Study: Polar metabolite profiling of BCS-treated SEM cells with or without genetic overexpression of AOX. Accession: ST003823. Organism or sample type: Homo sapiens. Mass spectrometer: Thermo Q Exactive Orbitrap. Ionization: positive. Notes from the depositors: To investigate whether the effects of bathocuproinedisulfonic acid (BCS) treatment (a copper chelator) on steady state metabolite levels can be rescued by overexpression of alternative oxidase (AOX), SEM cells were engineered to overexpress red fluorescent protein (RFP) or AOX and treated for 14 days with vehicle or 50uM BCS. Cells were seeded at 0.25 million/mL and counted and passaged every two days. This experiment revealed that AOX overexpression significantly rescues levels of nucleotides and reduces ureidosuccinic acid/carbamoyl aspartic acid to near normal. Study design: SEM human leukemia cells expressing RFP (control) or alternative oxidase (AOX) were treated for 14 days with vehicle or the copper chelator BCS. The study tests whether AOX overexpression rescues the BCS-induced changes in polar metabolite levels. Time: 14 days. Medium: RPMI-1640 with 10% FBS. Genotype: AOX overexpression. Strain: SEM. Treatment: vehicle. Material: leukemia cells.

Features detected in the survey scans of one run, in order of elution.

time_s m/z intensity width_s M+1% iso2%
351 163.071 1.3e5 29 - -
351 680.471 1.0e5 56 - -
351 369.000 1.0e5 24 - -
351 151.008 9.6e4 25 - -
351 363.025 7.7e4 9 - -
351 192.065 7.3e4 12 - -
351 124.021 6.8e4 25 - -
351 123.099 6.5e4 19 - -
351 289.136 6.3e4 15 - -
351 227.102 5.1e4 19 - -
351 356.278 4.3e4 12 - -
351 191.027 4.0e4 18 - -
351 267.195 3.9e4 10 - -
352 239.138 5.5e5 67 16 -
352 283.037 3.8e5 52 - -
352 287.086 3.3e5 16 17 -
352 284.098 2.8e5 19 - -
352 788.607 1.6e5 35 43 -
352 252.049 9.9e4 16 - -
352 252.086 9.1e4 19 - -
352 147.091 7.6e4 32 - -
352 193.158 7.5e4 55 - -
352 90.547 7.3e4 15 - -
352 691.988 6.4e4 10 - -
352 184.107 5.3e4 7 - -
352 230.065 4.3e4 7 - -
352 94.065 4.1e4 7 - -
352 270.060 4.1e4 9 - -
352 158.044 4.0e4 9 - -
354 266.087 4.7e5 19 10 -
354 130.061 3.2e5 22 - -
354 214.090 2.5e5 47 - -
354 130.086 2.1e5 19 - -
354 250.987 1.9e5 72 - -
354 732.997 1.9e5 24 39 -
354 150.000 1.6e5 24 - -
354 404.979 1.4e5 24 - -
354 227.183 9.0e4 52 - -
354 155.081 7.1e4 75 - -
354 164.055 5.8e4 34 - -
